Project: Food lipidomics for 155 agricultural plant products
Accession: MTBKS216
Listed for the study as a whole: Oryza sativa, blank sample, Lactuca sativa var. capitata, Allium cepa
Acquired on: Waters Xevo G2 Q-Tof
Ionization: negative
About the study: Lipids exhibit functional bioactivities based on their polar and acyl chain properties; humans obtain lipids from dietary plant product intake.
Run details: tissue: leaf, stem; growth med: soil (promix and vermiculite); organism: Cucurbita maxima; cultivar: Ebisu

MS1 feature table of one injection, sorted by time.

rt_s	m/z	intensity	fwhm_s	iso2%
511	144.882	2.6e2	3	-
511	672.470	4.0e2	5	-
511	137.032	2.3e2	3	-
511	133.043	2.0e2	2	-
511	789.396	2.4e2	3	-
511	698.482	2.1e2	2	-
512	195.808	6.3e2	4	-
512	142.885	4.3e2	2	-
512	696.466	2.7e2	4	-
512	694.451	2.3e2	5	-
512	187.945	4.4e2	1	-
513	697.480	3.1e2	3	-
513	791.411	3.0e2	2	-
513	144.878	3.9e2	2	-
513	158.973	4.3e2	4	-
514	137.036	7.8e2	2	-
514	732.439	2.1e2	2	-
515	158.977	2.9e2	2	-
515	829.711	2.3e2	3	-
515	106.041	3.8e2	1	-
515	134.037	2.6e2	3	-
515	221.840	3.2e2	2	-
515	124.053	3.2e2	4	-
515	123.058	2.1e2	3	-
516	199.806	3.8e2	4	-
516	697.473	4.4e2	4	-
516	146.967	2.1e2	2	-
516	937.528	7.2e2	3	-
516	951.501	3.1e2	3	-
516	100.932	3.7e2	3	-
516	160.844	2.0e2	1	-
517	1002.762	2.6e2	3	-
517	672.460	3.6e2	2	-
517	139.005	3.4e2	3	-
517	182.837	3.0e2	2	-
517	324.714	2.1e2	3	-
518	670.441	5.5e2	3	-
518	320.720	4.9e2	3	-
518	937.555	2.8e2	2	-
518	643.637	7.8e2	2	-
518	695.463	7.0e2	5	-
518	100.936	4.1e2	2	-
518	148.052	2.2e2	8	-
519	195.812	7.4e2	3	-
519	157.935	4.7e2	1	-
519	789.400	2.3e2	5	-
519	670.451	7.1e2	7	-
519	142.882	4.2e2	4	-
520	322.712	7.0e2	2	-
520	674.482	2.7e2	2	-
520	485.274	3.4e2	1	-
520	221.843	2.6e2	5	-
520	144.881	5.1e2	8	-
520	697.483	5.2e2	2	-
520	106.041	3.6e2	6	-
520	127.052	2.0e2	2	-
521	673.481	3.5e2	2	-
521	990.850	2.6e2	2	-
521	940.546	5.6e2	2	-
521	696.477	4.4e2	2	-
521	954.521	3.3e2	2	-
522	695.473	5.8e2	2	-
522	868.615	3.1e2	1	-
522	320.711	3.0e2	2	-
522	146.878	2.0e2	3	-
522	693.448	7.2e2	12	-
522	696.462	2.4e2	2	-
522	158.978	6.2e2	1	-
522	791.426	2.3e2	2	-
522	989.865	2.2e2	1	-
522	896.645	2.9e2	3	-
523	643.629	2.0e2	3	-
523	219.847	4.6e2	2	-
523	324.707	4.1e2	3	-
523	725.523	2.2e2	1	-
524	694.450	3.4e2	2	-
524	134.036	2.3e2	2	-
524	672.470	4.3e2	2	-
524	947.779	3.2e2	2	-
524	897.622	2.7e2	2	-
524	754.412	3.5e2	3	-
524	789.392	2.1e2	1	-
525	619.639	2.5e2	2	-
525	946.781	5.2e2	4	-
525	937.537	4.3e2	2	-
525	761.430	3.6e2	2	-
525	157.932	2.2e2	3	-
525	110.041	4.0e2	2	-
525	868.602	2.8e2	4	-
526	320.718	3.5e2	4	-
526	187.942	2.2e2	2	-
526	695.464	5.4e2	3	-
527	769.427	4.9e2	1	-
527	673.477	4.0e2	3	-
527	789.418	2.8e2	2	-
527	100.935	2.6e2	3	-
527	124.055	2.3e2	2	-
527	670.454	7.5e2	6	-
527	320.713	6.9e2	2	-
527	692.442	5.2e2	6	-
